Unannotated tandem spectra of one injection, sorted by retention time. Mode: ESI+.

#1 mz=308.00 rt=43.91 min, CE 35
BEGIN PEAKS
(175.01, 9)
(180.16, 4)
(202.10, 29)
(208.07, 7)
(209.09, 10)
(216.13, 2)
(222.95, 2)
(238.06, 3)
(244.05, 89)
(245.06, 13)
(265.97, 55)
(280.03, 100)
END PEAKS

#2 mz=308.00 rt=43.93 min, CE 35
BEGIN PEAKS
(174.98, 9)
(180.09, 3)
(202.07, 29)
(208.08, 8)
(209.08, 9)
(216.07, 2)
(223.02, 2)
(238.04, 3)
(240.03, 1)
(244.08, 88)
(245.03, 13)
(265.95, 53)
(280.03, 100)
END PEAKS

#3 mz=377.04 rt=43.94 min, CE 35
BEGIN PEAKS
(307.99, 31)
(308.99, 100)
END PEAKS

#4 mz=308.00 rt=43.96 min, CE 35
BEGIN PEAKS
(106.13, 1)
(175.06, 9)
(180.09, 4)
(201.98, 31)
(208.11, 8)
(209.19, 9)
(216.07, 3)
(223.02, 2)
(238.02, 4)
(240.01, 1)
(244.07, 93)
(245.09, 12)
(265.94, 58)
(280.00, 100)
END PEAKS

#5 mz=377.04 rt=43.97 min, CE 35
BEGIN PEAKS
(307.98, 30)
(308.97, 100)
END PEAKS

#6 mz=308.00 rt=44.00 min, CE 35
BEGIN PEAKS
(174.99, 9)
(180.15, 4)
(202.00, 29)
(208.07, 8)
(209.17, 10)
(216.08, 2)
(223.08, 2)
(238.04, 3)
(244.08, 92)
(245.05, 13)
(266.01, 54)
(280.01, 100)
END PEAKS

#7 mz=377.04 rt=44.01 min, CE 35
BEGIN PEAKS
(308.00, 31)
(308.98, 100)
END PEAKS

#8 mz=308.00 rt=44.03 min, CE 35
BEGIN PEAKS
(106.14, 1)
(174.94, 9)
(180.15, 3)
(202.01, 30)
(208.10, 8)
(209.07, 9)
(216.14, 3)
(222.93, 2)
(238.02, 3)
(244.06, 87)
(245.06, 14)
(266.04, 56)
(280.03, 100)
END PEAKS

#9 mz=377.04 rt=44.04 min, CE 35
BEGIN PEAKS
(307.99, 31)
(308.99, 100)
END PEAKS

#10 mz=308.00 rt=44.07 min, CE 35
BEGIN PEAKS
(175.02, 9)
(180.12, 3)
(202.02, 29)
(208.06, 7)
(209.08, 9)
(216.11, 2)
(223.04, 2)
(238.04, 3)
(244.06, 88)
(245.07, 15)
(265.97, 54)
(280.01, 100)
END PEAKS

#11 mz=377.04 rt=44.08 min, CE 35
BEGIN PEAKS
(307.99, 32)
(308.98, 100)
END PEAKS

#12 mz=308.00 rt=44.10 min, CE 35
BEGIN PEAKS
(174.99, 9)
(180.04, 3)
(202.10, 28)
(208.08, 7)
(209.07, 9)
(216.05, 2)
(223.01, 2)
(237.97, 3)
(244.06, 87)
(245.05, 13)
(266.04, 54)
(280.00, 100)
END PEAKS

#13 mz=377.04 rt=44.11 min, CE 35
BEGIN PEAKS
(307.98, 31)
(309.00, 100)
END PEAKS

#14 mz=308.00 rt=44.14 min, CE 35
BEGIN PEAKS
(175.08, 8)
(180.13, 3)
(201.98, 27)
(208.10, 8)
(209.12, 9)
(216.00, 2)
(222.98, 2)
(238.05, 3)
(244.05, 86)
(245.07, 12)
(265.99, 52)
(280.00, 100)
END PEAKS

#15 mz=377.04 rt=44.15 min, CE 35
BEGIN PEAKS
(308.01, 31)
(309.00, 100)
END PEAKS

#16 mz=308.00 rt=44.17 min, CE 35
BEGIN PEAKS
(175.03, 9)
(180.11, 4)
(202.09, 28)
(208.03, 8)
(209.08, 9)
(216.13, 2)
(223.05, 3)
(237.96, 2)
(239.99, 1)
(244.03, 92)
(245.10, 12)
(266.02, 56)
(280.02, 100)
END PEAKS

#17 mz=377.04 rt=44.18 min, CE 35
BEGIN PEAKS
(307.97, 31)
(308.97, 100)
END PEAKS

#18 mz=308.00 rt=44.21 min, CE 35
BEGIN PEAKS
(175.02, 8)
(180.06, 3)
(202.03, 26)
(208.10, 7)
(209.11, 9)
(216.17, 3)
(223.06, 2)
(238.03, 3)
(240.10, 1)
(244.05, 84)
(245.14, 12)
(266.06, 51)
(280.02, 100)
END PEAKS

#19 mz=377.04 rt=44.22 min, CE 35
BEGIN PEAKS
(307.98, 31)
(308.96, 100)
END PEAKS

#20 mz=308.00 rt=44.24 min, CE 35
BEGIN PEAKS
(174.99, 10)
(180.21, 3)
(202.02, 29)
(208.07, 7)
(209.09, 8)
(216.09, 2)
(223.03, 2)
(238.08, 3)
(244.07, 88)
(245.14, 12)
(265.97, 54)
(280.01, 100)
END PEAKS

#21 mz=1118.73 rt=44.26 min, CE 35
BEGIN PEAKS
(636.94, 12)
(676.41, 53)
(734.37, 43)
(808.67, 25)
(809.41, 16)
(946.78, 24)
(1082.90, 23)
(1086.83, 100)
(1091.75, 18)
END PEAKS

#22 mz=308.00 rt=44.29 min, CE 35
BEGIN PEAKS
(175.07, 9)
(180.15, 4)
(201.99, 27)
(208.06, 7)
(209.08, 9)
(216.11, 2)
(223.00, 2)
(237.97, 3)
(240.04, 1)
(244.05, 88)
(245.10, 13)
(265.99, 56)
(280.00, 100)
END PEAKS

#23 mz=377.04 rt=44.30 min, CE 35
BEGIN PEAKS
(308.00, 29)
(309.01, 100)
END PEAKS

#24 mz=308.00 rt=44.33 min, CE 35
BEGIN PEAKS
(175.02, 9)
(180.08, 3)
(202.01, 29)
(208.08, 8)
(209.10, 10)
(216.12, 2)
(223.05, 2)
(237.99, 3)
(244.06, 88)
(245.04, 13)
(265.95, 54)
(279.99, 100)
END PEAKS

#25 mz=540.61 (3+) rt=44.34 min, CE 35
BEGIN PEAKS
(278.40, 2)
(283.14, 3)
(327.21, 34)
(331.35, 3)
(346.31, 6)
(349.45, 3)
(392.81, 6)
(397.09, 5)
(404.84, 4)
(409.22, 5)
(414.82, 6)
(418.59, 3)
(440.02, 2)
(454.86, 6)
(472.89, 11)
(475.30, 6)
(482.76, 10)
(491.63, 9)
(494.28, 6)
(495.03, 3)
(497.19, 9)
(509.66, 14)
(511.25, 3)
(512.16, 7)
(519.58, 3)
(522.33, 4)
(523.38, 18)
(524.81, 12)
(525.79, 8)
(531.28, 3)
(679.79, 4)
(735.41, 5)
(736.38, 100)
(920.51, 3)
(932.30, 3)
(1221.37, 4)
END PEAKS

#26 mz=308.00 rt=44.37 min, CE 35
BEGIN PEAKS
(175.01, 8)
(180.09, 3)
(202.00, 29)
(208.10, 7)
(209.10, 8)
(216.02, 2)
(222.99, 2)
(237.96, 3)
(244.04, 88)
(245.07, 12)
(265.93, 55)
(279.97, 100)
END PEAKS

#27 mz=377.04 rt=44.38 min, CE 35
BEGIN PEAKS
(308.00, 30)
(309.00, 100)
END PEAKS

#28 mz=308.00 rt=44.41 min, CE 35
BEGIN PEAKS
(174.96, 8)
(180.17, 3)
(201.98, 26)
(208.09, 7)
(209.08, 9)
(216.12, 2)
(223.00, 2)
(237.95, 3)
(244.07, 85)
(245.13, 12)
(266.01, 56)
(280.03, 100)
END PEAKS

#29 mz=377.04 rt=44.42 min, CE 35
BEGIN PEAKS
(308.11, 40)
(309.03, 100)
END PEAKS

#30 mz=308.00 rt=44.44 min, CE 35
BEGIN PEAKS
(175.07, 8)
(180.07, 4)
(201.99, 29)
(208.09, 7)
(209.10, 7)
(216.05, 2)
(223.04, 3)
(238.03, 4)
(244.02, 90)
(245.11, 11)
(265.94, 55)
(280.00, 100)
END PEAKS

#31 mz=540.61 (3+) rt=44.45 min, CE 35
BEGIN PEAKS
(326.69, 6)
(327.35, 44)
(347.00, 9)
(378.75, 10)
(379.51, 6)
(387.33, 5)
(404.06, 5)
(404.94, 13)
(405.98, 6)
(410.14, 5)
(449.13, 10)
(451.12, 5)
(462.24, 7)
(465.64, 7)
(471.70, 15)
(472.85, 25)
(475.34, 15)
(481.47, 15)
(483.22, 20)
(491.84, 5)
(494.37, 11)
(496.39, 10)
(497.89, 11)
(505.71, 18)
(509.66, 9)
(522.94, 28)
(527.22, 12)
(611.66, 7)
(626.47, 6)
(666.42, 7)
(679.77, 6)
(680.55, 6)
(736.33, 100)
(737.06, 6)
(812.27, 9)
(985.83, 9)
END PEAKS

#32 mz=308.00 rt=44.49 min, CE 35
BEGIN PEAKS
(174.97, 9)
(180.13, 3)
(201.98, 28)
(208.11, 7)
(209.11, 9)
(216.05, 3)
(223.11, 3)
(238.05, 2)
(239.93, 1)
(244.05, 88)
(245.07, 13)
(265.93, 51)
(280.00, 100)
END PEAKS

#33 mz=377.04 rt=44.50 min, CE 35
BEGIN PEAKS
(308.01, 34)
(308.98, 100)
END PEAKS

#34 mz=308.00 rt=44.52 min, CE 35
BEGIN PEAKS
(175.08, 8)
(180.16, 4)
(201.99, 28)
(208.07, 8)
(209.19, 8)
(216.10, 2)
(223.07, 2)
(238.00, 3)
(240.09, 1)
(244.04, 87)
(245.06, 12)
(265.95, 55)
(280.02, 100)
END PEAKS

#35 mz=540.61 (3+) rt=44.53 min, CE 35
BEGIN PEAKS
(262.17, 3)
(289.03, 3)
(327.21, 19)
(336.78, 4)
(404.96, 8)
(414.83, 3)
(423.21, 3)
(427.32, 4)
(435.27, 7)
(437.44, 5)
(455.65, 3)
(458.20, 4)
(472.61, 13)
(480.56, 6)
(483.75, 3)
(491.30, 4)
(494.24, 3)
(509.60, 9)
(511.25, 5)
(522.26, 4)
(523.08, 12)
(525.85, 12)
(528.97, 7)
(532.78, 7)
(555.45, 4)
(574.35, 3)
(582.84, 3)
(611.33, 3)
(679.98, 7)
(681.49, 6)
(736.29, 100)
(736.96, 25)
(737.62, 4)
(808.56, 5)
(809.47, 3)
(1136.64, 3)
END PEAKS

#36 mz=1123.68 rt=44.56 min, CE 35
BEGIN PEAKS
(863.52, 2)
(898.56, 2)
(948.59, 2)
(994.57, 8)
(1037.63, 4)
(1061.76, 2)
(1065.61, 100)
(1066.67, 3)
(1095.62, 3)
(1105.62, 25)
END PEAKS

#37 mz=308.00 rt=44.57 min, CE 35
BEGIN PEAKS
(106.07, 1)
(175.09, 8)
(180.08, 4)
(202.04, 30)
(208.10, 8)
(209.17, 10)
(216.07, 2)
(223.04, 3)
(238.03, 2)
(244.04, 88)
(245.08, 12)
(265.95, 53)
(279.97, 100)
END PEAKS

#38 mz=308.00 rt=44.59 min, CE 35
BEGIN PEAKS
(174.95, 9)
(180.13, 4)
(201.98, 27)
(208.10, 7)
(209.15, 10)
(216.12, 2)
(223.06, 2)
(238.05, 3)
(240.01, 1)
(244.05, 96)
(245.12, 13)
(265.93, 56)
(280.02, 100)
END PEAKS

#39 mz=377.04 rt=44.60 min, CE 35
BEGIN PEAKS
(308.00, 31)
(309.05, 100)
END PEAKS

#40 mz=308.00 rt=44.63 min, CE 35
BEGIN PEAKS
(175.01, 7)
(180.04, 3)
(202.09, 29)
(208.08, 7)
(209.16, 10)
(216.10, 2)
(223.05, 2)
(238.08, 3)
(239.98, 1)
(244.08, 90)
(245.05, 13)
(265.96, 53)
(280.00, 100)
END PEAKS

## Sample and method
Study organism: Hevea brasiliensis
MS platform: LTQ-FT (Thermo Fisher Scientific)
Sample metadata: isolate: KDRI2022_MSR1_SSP002; tissue: leaf; organism: Hevea brasiliensis
Title: Hevea brasiliensis leaf metabolite analysis
